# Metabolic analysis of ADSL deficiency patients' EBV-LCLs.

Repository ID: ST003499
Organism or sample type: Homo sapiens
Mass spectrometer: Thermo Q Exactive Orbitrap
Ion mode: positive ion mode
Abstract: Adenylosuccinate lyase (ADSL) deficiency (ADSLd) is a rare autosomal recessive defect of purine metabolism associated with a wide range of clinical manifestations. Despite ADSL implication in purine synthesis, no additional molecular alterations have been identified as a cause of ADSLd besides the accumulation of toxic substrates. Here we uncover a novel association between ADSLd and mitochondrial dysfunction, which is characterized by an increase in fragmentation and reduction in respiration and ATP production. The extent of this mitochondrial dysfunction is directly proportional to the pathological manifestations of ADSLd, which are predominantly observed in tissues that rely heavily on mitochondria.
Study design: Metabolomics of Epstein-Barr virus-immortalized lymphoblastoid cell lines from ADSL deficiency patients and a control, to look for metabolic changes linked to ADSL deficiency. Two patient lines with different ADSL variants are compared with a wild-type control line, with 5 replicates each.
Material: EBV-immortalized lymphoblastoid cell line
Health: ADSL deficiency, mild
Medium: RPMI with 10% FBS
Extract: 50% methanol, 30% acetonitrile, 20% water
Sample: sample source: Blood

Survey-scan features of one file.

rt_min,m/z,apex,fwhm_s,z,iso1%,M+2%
1.31,744.589,1.6e6,18,1,53,-
1.31,536.165,1.2e6,10,1,37,25
1.31,87.399,1.2e6,7,-,-,-
1.31,790.533,1.2e6,14,1,39,-
1.31,820.619,1.2e6,12,1,46,-
1.34,760.584,1.5e8,19,1,46,13
1.34,786.600,6.0e7,18,1,49,-
1.34,758.569,2.8e7,18,1,48,-
1.34,788.614,2.8e7,21,1,45,13
1.34,784.584,1.8e7,16,1,49,-
1.34,808.584,1.7e7,16,1,54,-
1.34,782.568,1.5e7,18,1,50,-
1.34,812.615,1.2e7,16,1,49,-
1.34,746.568,1.0e7,20,1,44,20
1.34,806.568,9.7e6,14,1,54,-
1.34,774.600,7.0e6,19,1,45,-
1.34,836.614,6.4e6,18,1,53,-
1.34,814.630,5.8e6,19,1,50,-
1.34,772.585,5.5e6,18,1,49,-
1.34,84.509,4.4e6,16,-,-,-
1.34,720.553,3.8e6,19,1,51,9
1.34,84.507,3.7e6,16,-,-,-
1.34,780.553,3.2e6,18,1,47,-
1.34,718.574,3.2e6,16,1,46,-
1.34,718.537,3.2e6,19,1,45,-
1.34,794.566,2.4e6,19,1,46,-
1.34,770.566,2.3e6,15,1,41,-
1.34,792.589,2.2e6,15,1,50,-
1.34,798.599,1.8e6,16,1,51,-
1.34,84.620,1.5e6,16,-,-,-
1.34,796.618,1.3e6,18,1,51,20
1.34,754.536,1.2e6,40,-,-,-
1.34,84.619,1.2e6,15,-,-,-
1.36,732.553,5.3e7,18,1,44,-
1.36,734.568,2.4e7,20,1,46,11
1.36,706.538,2.3e7,18,1,43,11
1.36,730.538,6.5e6,18,1,46,-
1.36,704.524,4.4e6,16,1,41,-
1.36,756.553,2.9e6,15,1,56,-
1.36,794.604,2.7e6,18,1,54,-
1.36,768.589,2.0e6,16,-,-,-
1.36,678.506,1.8e6,20,1,44,-
1.36,813.680,1.3e6,28,1,55,-
1.36,720.588,1.1e6,15,1,40,-
1.38,378.248,1.9e7,11,1,22,3
1.38,361.222,1.8e7,11,1,20,3
1.38,703.574,1.8e7,19,1,46,14
1.38,746.605,3.9e6,21,1,47,12
1.38,383.204,2.2e6,13,1,19,-
1.38,259.154,1.1e6,13,-,-,-
1.40,393.286,4.8e7,13,1,22,3
1.40,149.023,2.0e6,21,-,-,-
1.42,376.259,7.1e6,13,1,24,-
1.42,397.258,4.2e6,13,1,26,-
1.42,279.159,2.0e6,13,1,19,-
1.44,414.285,1.7e7,13,1,23,3
1.44,341.196,4.0e6,11,1,19,-
1.44,701.558,1.9e6,16,1,33,-
1.44,675.543,1.7e6,19,1,40,-
1.44,419.240,1.6e6,14,1,24,-
1.44,404.207,1.2e6,10,1,22,-
1.46,285.133,1.5e6,10,-,-,-
1.48,335.106,7.2e6,8,1,17,-
1.48,228.196,1.6e6,10,1,15,-
1.48,352.132,1.3e6,8,-,-,-
1.48,267.123,1.1e6,13,-,-,-
1.50,160.043,3.1e6,8,-,-,-
1.50,207.159,1.8e6,6,-,-,-
1.50,176.071,1.2e6,8,-,-,-
1.52,524.371,1.9e6,13,1,29,-
1.52,244.191,1.7e6,6,-,-,-
1.52,522.355,1.3e6,13,1,26,-
1.54,496.340,3.2e6,10,1,26,-
1.54,432.280,1.5e6,8,1,23,-
1.54,226.180,1.3e6,8,-,-,-
1.57,388.254,1.6e6,6,-,-,-
1.59,226.144,3.1e6,8,1,12,-
1.61,171.113,9.0e6,18,-,-,-
1.61,343.295,4.5e6,6,1,21,-
1.61,300.202,2.1e6,6,-,-,-
1.61,344.228,1.8e6,6,-,-,-
1.63,166.097,5.1e6,20,1,8,-
1.63,239.139,4.9e6,8,1,11,-
1.63,146.118,3.6e6,6,-,-,-
1.63,302.196,3.0e6,6,-,-,-
1.63,239.148,1.6e6,5,-,-,-
1.65,189.113,8.6e6,8,1,10,-
1.65,247.167,4.7e6,5,1,12,-
1.65,165.114,2.8e6,64,-,-,-
1.65,195.123,2.4e6,5,-,-,-
1.65,170.118,1.7e6,5,-,-,-
1.65,155.081,1.3e6,8,-,-,-
1.71,212.095,5.9e7,25,1,8,4
1.71,171.113,1.9e7,14,1,10,-
1.71,124.087,1.1e7,19,1,6,-
1.71,104.071,7.9e6,33,-,-,-
1.71,172.097,7.7e6,9,-,-,-
1.71,190.107,7.0e6,18,1,10,-
1.71,194.085,6.3e6,24,1,8,5
1.71,144.982,5.4e6,16,1,5,-
1.71,125.071,3.9e6,13,1,6,-
1.71,246.170,2.8e6,9,1,11,-
1.71,271.075,2.1e6,8,1,15,-
1.71,141.113,1.2e6,44,-,-,-
1.74,220.118,9.0e6,10,1,11,-
1.74,148.097,1.3e6,33,-,-,-
1.82,232.154,1.2e7,9,1,13,-
1.82,144.982,4.6e6,10,-,-,-
1.86,369.352,2.5e6,23,1,31,6
1.88,234.077,6.0e6,31,1,9,-
2.20,185.128,2.4e6,30,1,11,-
2.22,195.123,1.1e6,24,1,10,-
2.24,155.081,1.2e6,22,1,8,-
2.28,146.980,2.8e6,22,-,-,-
2.30,172.097,1.3e7,22,1,8,-
2.30,114.091,3.3e6,29,1,7,-
2.30,151.097,2.0e6,12,1,7,-
2.30,128.953,1.8e6,27,-,-,-
2.30,160.076,1.7e6,26,1,13,-
2.30,246.170,1.1e6,14,1,14,-
2.32,232.154,6.7e6,11,1,12,-
2.32,220.118,2.3e6,14,1,10,-
2.34,144.982,6.5e6,25,-,-,-
2.40,143.082,3.8e6,64,-,-,-
2.45,166.097,6.2e6,20,-,-,-
2.51,104.107,3.8e6,6,1,6,-
2.51,146.980,3.1e6,10,-,-,-
2.51,102.091,1.2e6,7,-,-,-
2.53,189.113,1.5e7,10,1,10,-
2.53,166.097,1.0e7,6,1,8,2
2.53,143.082,6.8e6,35,1,7,-
2.53,165.113,3.5e6,6,-,-,-
2.53,86.096,2.8e6,6,1,5,-
2.53,207.124,2.4e6,14,1,13,-
2.53,88.076,1.6e6,49,-,-,-
2.53,233.915,1.3e6,11,-,-,-
2.53,235.913,1.2e6,11,-,-,-
2.55,83.060,6.5e6,97,-,-,-
2.55,225.135,1.4e6,6,-,-,-
2.55,302.196,1.4e6,5,1,16,-
2.55,230.140,1.2e6,15,1,14,-
2.57,124.087,5.9e7,5,1,7,1
2.57,202.180,2.8e7,5,1,11,-
2.57,247.167,1.2e7,5,1,12,-
2.57,239.139,7.7e6,7,1,11,1
2.57,229.155,2.9e6,5,-,-,-
2.57,231.124,2.1e6,6,1,14,-
2.57,161.071,1.8e6,5,-,-,-
2.57,213.113,1.8e6,6,1,14,-
2.57,343.295,1.6e6,5,-,-,-
2.57,496.340,1.4e6,5,-,-,-
2.57,261.121,1.4e6,7,-,-,-
2.57,122.097,1.2e6,6,-,-,-
2.59,123.055,1.6e8,5,1,7,-
2.59,101.071,2.8e7,6,1,4,-
2.59,118.086,2.4e7,9,1,5,-
2.59,271.075,1.7e7,6,1,10,4
2.59,125.071,1.0e7,5,1,7,-
2.59,188.092,1.0e7,6,1,7,8
2.59,167.093,6.5e6,5,-,-,-
2.59,139.050,4.1e6,6,-,-,-
2.59,121.040,2.8e6,5,-,-,-
2.59,204.123,2.3e6,5,-,-,-
2.59,170.118,2.2e6,5,-,-,-
2.59,161.092,2.1e6,5,-,-,-
2.59,170.092,2.1e6,5,-,-,-
2.59,298.097,2.1e6,5,-,-,-
2.59,188.128,1.3e6,5,-,-,-
2.59,164.082,1.3e6,5,-,-,-
2.59,144.066,1.1e6,5,-,-,-
2.61,170.081,5.3e6,4,-,-,-
2.61,168.066,2.5e6,6,-,-,-
2.61,150.055,1.2e6,6,1,10,-
2.65,246.170,1.2e7,9,1,12,1
2.67,170.081,2.5e7,5,1,8,1
2.67,171.113,7.5e6,10,-,-,-
2.67,166.098,5.7e6,5,-,-,-
2.70,152.071,1.8e6,13,-,-,-
2.70,150.112,1.4e6,5,-,-,-
2.72,144.982,6.6e6,117,-,-,-
2.72,146.980,3.1e6,27,-,-,-
2.74,104.071,4.7e6,18,-,-,-
2.87,83.060,6.3e6,18,-,-,-
2.89,220.118,1.7e7,24,1,10,-
2.89,125.071,2.9e6,22,-,-,-
2.93,232.154,8.2e7,10,1,12,1
2.95,242.100,2.6e6,24,-,-,-
3.08,150.112,4.2e6,29,1,6,-
3.10,180.102,2.5e6,11,1,9,2
3.16,128.954,1.9e6,69,-,-,-
3.18,268.104,1.4e7,13,1,11,1
3.18,146.980,2.4e6,18,-,-,-
3.23,83.060,6.2e6,18,-,-,-
3.23,143.082,4.8e6,25,-,-,-
3.31,171.113,7.6e6,18,-,-,-
3.31,136.062,1.1e6,25,1,6,-
3.41,166.097,5.7e6,11,-,-,-
3.41,115.070,1.9e6,5,-,-,-
3.43,171.113,7.6e6,11,-,-,-
3.48,114.066,6.4e7,12,1,4,-
3.48,218.139,3.5e7,14,1,11,1
3.48,101.071,1.2e7,35,-,-,-
3.48,227.125,2.7e6,10,1,9,-
3.48,88.076,1.2e6,7,-,-,-
3.50,136.048,3.3e6,14,1,4,-
3.56,241.155,1.1e6,203,1,19,-
3.58,83.060,6.6e6,18,-,-,-
3.58,166.097,5.8e6,33,-,-,-
3.58,143.082,4.7e6,10,-,-,-
3.58,125.071,3.0e6,72,-,-,-
3.60,146.980,2.6e6,36,-,-,-
3.71,166.086,2.1e7,16,1,10,-
3.71,171.113,8.8e6,11,-,-,-
3.73,120.081,6.5e6,15,1,9,-
3.75,143.082,4.6e6,10,-,-,-
3.77,239.106,1.4e6,28,-,-,-
3.79,130.050,4.7e6,8,-,-,-
3.87,83.060,6.1e6,13,-,-,-
3.96,101.071,1.2e7,13,-,-,-
3.96,171.113,9.4e6,30,-,-,-
3.96,104.071,6.9e6,95,1,5,-
3.96,83.060,6.5e6,15,-,-,-
3.96,143.082,4.7e6,14,-,-,-
3.96,219.097,3.1e6,32,1,10,-
3.96,137.046,2.5e6,14,1,7,-
3.96,112.051,1.7e6,5,-,-,-
3.96,159.028,1.3e6,14,1,7,-
3.96,88.076,1.2e6,30,-,-,-
3.98,130.050,8.5e6,25,-,-,-
3.98,171.076,1.6e6,28,-,-,-
4.00,276.101,1.4e6,18,1,13,6
4.04,144.102,1.1e6,20,1,8,-
4.11,228.098,1.4e6,15,-,-,-
4.13,112.051,5.1e6,10,1,5,-
4.15,88.076,1.3e6,35,-,-,-
4.19,133.105,4.0e6,8,1,4,-
4.21,234.077,5.5e6,158,-,-,-
4.21,119.090,1.8e6,10,-,-,-
4.28,86.096,4.8e6,16,1,6,-
4.28,112.051,1.8e6,6,-,-,-
4.28,173.128,1.4e6,15,1,11,-
4.30,132.102,6.4e7,16,1,7,-
4.30,171.113,9.3e6,5,-,-,-
4.30,83.060,6.8e6,16,-,-,-
4.30,143.082,4.6e6,29,-,-,-
4.30,189.087,1.4e6,29,1,8,-
4.34,146.980,2.3e6,21,-,-,-
4.36,171.113,8.3e6,13,-,-,-
4.36,162.076,4.7e6,20,1,7,-
4.40,204.123,2.0e8,19,1,10,1
4.46,86.096,2.2e6,5,-,-,-
4.46,118.082,1.7e6,9,-,-,-
4.46,204.131,1.2e6,19,-,-,-
4.49,166.097,6.1e6,27,-,-,-
4.57,118.099,2.0e6,15,-,-,-
4.61,118.086,5.1e8,13,1,0,-
4.61,119.089,2.8e7,16,1,2,-
4.61,235.165,1.1e6,11,-,-,-
4.65,101.071,1.2e7,44,-,-,-
4.65,83.060,8.0e6,39,-,-,-
4.65,86.096,5.4e6,10,-,-,-
4.65,143.082,4.9e6,17,-,-,-
4.65,118.091,3.9e6,5,1,10,50
4.65,146.980,2.8e6,41,-,-,-
4.65,140.068,2.3e6,16,-,-,-
4.65,118.080,2.0e6,11,1,6,-
4.65,118.094,1.7e6,6,-,-,-
4.65,150.058,1.4e6,5,-,-,-
4.68,118.082,4.0e6,15,1,3,-
4.74,133.032,1.3e6,8,-,-,-
4.76,86.096,4.2e6,10,1,8,-
4.87,150.058,1.3e7,11,1,5,4
4.87,171.113,9.8e6,28,-,-,-
4.87,166.097,6.5e6,23,-,-,-
4.87,144.982,6.5e6,97,-,-,-
4.87,143.082,5.4e6,11,-,-,-
4.87,165.113,3.9e6,136,-,-,-
4.87,133.032,3.1e6,15,1,6,-
4.87,123.055,1.4e6,37,1,8,-
4.87,114.091,1.3e6,5,-,-,-
4.93,139.050,1.9e6,27,1,7,-
5.14,83.060,6.3e6,15,-,-,-
5.14,146.980,2.5e6,9,-,-,-
5.22,124.087,9.7e6,52,-,-,-
5.22,171.113,9.0e6,15,-,-,-
5.22,166.098,5.8e6,25,-,-,-
5.22,143.082,5.0e6,15,-,-,-
5.22,125.071,3.0e6,82,-,-,-
5.25,205.097,1.9e6,18,-,-,-
5.31,171.113,8.8e6,5,-,-,-
5.31,143.082,4.9e6,5,-,-,-
5.33,146.980,2.5e6,20,-,-,-
5.35,133.134,1.1e6,15,1,6,-
5.43,83.060,6.1e6,16,-,-,-
5.43,236.149,1.3e6,23,1,10,-
5.46,143.082,5.0e6,15,-,-,-
5.46,128.954,1.8e6,95,-,-,-
5.48,166.098,6.2e6,15,-,-,-
5.50,171.113,9.8e6,15,-,-,-
5.63,104.071,6.3e6,96,-,-,-
5.65,88.076,1.1e6,11,-,-,-
5.73,101.071,1.1e7,10,-,-,-
5.75,124.087,9.2e6,42,-,-,-
5.75,166.098,6.0e6,13,-,-,-
5.75,143.082,5.1e6,24,-,-,-
5.75,165.114,3.8e6,98,-,-,-
5.75,125.071,2.9e6,39,-,-,-
5.75,146.980,2.6e6,13,-,-,-
5.75,148.097,1.6e6,38,1,8,4
5.75,189.123,1.5e6,39,1,12,-
5.81,88.076,1.1e6,19,-,-,-
5.84,83.060,6.8e6,13,-,-,-
5.84,80.131,3.4e6,6,-,-,-
5.86,166.098,5.4e6,23,-,-,-
5.88,171.113,9.7e6,19,-,-,-
5.88,193.118,3.1e6,18,1,7,-
5.98,171.113,9.7e6,11,-,-,-
5.98,83.060,7.0e6,20,-,-,-
5.98,194.085,4.5e6,70,-,-,-
5.98,125.130,2.2e6,10,-,-,-
6.00,80.131,1.2e7,9,-,-,-
6.05,80.131,1.1e7,5,-,-,-
6.05,364.268,1.2e6,20,1,21,-
6.07,126.137,1.1e8,21,1,6,1
6.07,167.163,3.2e6,21,1,9,-
6.07,125.130,2.2e6,11,-,-,-
6.15,171.113,9.3e6,10,-,-,-
6.19,170.092,2.3e6,9,-,-,-
6.21,116.071,1.2e8,6,-,-,-
6.21,143.082,4.3e6,9,-,-,-
6.21,157.097,1.2e6,7,-,-,-
6.21,70.065,1.1e6,6,-,-,-
6.23,144.982,2.7e6,11,-,-,-
6.28,124.087,8.7e6,5,-,-,-
6.28,83.060,6.4e6,8,-,-,-
6.28,166.098,5.1e6,34,-,-,-
6.28,170.092,2.8e6,35,1,9,-
6.32,116.071,3.6e8,5,-,-,-
6.32,125.071,2.3e6,28,-,-,-
6.32,130.159,1.2e6,18,-,-,-
6.40,116.083,1.6e6,14,-,-,-
6.42,157.097,5.5e6,11,1,10,-
6.44,160.034,1.2e6,24,-,-,-
6.46,116.071,6.4e8,9,1,6,-
6.50,83.060,8.0e6,10,1,6,-
6.50,70.065,6.8e6,18,1,7,-
6.50,157.097,6.5e6,18,1,9,-
6.50,117.068,2.7e6,19,-,-,-
6.50,231.134,1.6e6,18,1,12,-
6.50,88.076,1.4e6,31,-,-,-
6.53,116.075,5.5e6,16,-,-,-
6.53,116.078,1.7e6,5,-,-,-
6.53,116.104,1.4e6,14,-,-,-
6.55,117.068,2.2e6,8,-,-,-
6.55,116.077,1.6e6,15,-,-,-
6.57,116.058,3.4e6,11,1,3,-
6.57,118.075,3.0e6,25,1,6,-
6.57,116.081,2.2e6,8,-,-,-
6.57,116.036,1.8e6,19,-,-,-
6.57,138.053,1.1e6,28,-,-,-
6.59,116.056,1.3e6,14,-,-,-
6.61,327.158,7.1e6,16,1,14,-
6.61,116.085,2.1e6,13,-,-,-
6.63,213.098,2.8e6,90,-,-,-
6.67,143.082,3.6e6,10,-,-,-
6.71,83.060,7.2e6,24,-,-,-
6.71,171.113,6.1e6,6,-,-,-
6.74,124.087,9.0e6,21,-,-,-
6.74,90.091,1.1e6,16,-,-,-
6.88,709.073,1.7e6,19,1,8,-
6.90,713.067,4.4e6,18,1,8,74
6.90,711.070,3.4e6,18,1,10,-
6.90,717.061,2.0e6,18,1,7,41
6.94,162.112,4.4e6,6,-,-,-
7.07,239.139,3.7e6,52,1,13,-
7.07,158.092,2.2e6,16,1,8,-
7.09,171.113,8.9e6,23,-,-,-
7.13,143.082,1.5e7,26,1,6,1
7.13,125.071,3.2e6,37,-,-,-
7.24,136.076,1.3e6,8,-,-,-
7.30,171.113,1.1e7,13,-,-,-
7.32,162.112,1.9e8,8,-,-,-
7.32,182.081,9.1e6,19,1,8,-
7.32,166.097,6.8e6,25,-,-,-
7.32,144.982,5.6e6,15,-,-,-
7.32,165.113,4.1e6,101,-,-,-
7.32,136.076,1.7e6,14,1,10,-
7.32,165.054,1.3e6,18,1,13,-
7.34,122.081,4.9e7,20,1,0,21
7.34,104.071,8.9e6,50,-,-,-
7.34,123.085,2.3e6,20,-,-,-
7.34,333.169,1.3e6,29,1,14,-
7.40,166.097,5.9e6,24,-,-,-
7.42,101.071,1.4e7,77,-,-,-
7.42,83.060,8.3e6,63,-,-,-
7.42,88.076,1.3e6,59,-,-,-
7.42,114.091,1.3e6,39,-,-,-
7.49,162.112,3.1e8,10,1,8,1
7.53,162.107,2.4e6,18,-,-,-
7.53,163.110,1.3e6,27,-,-,-
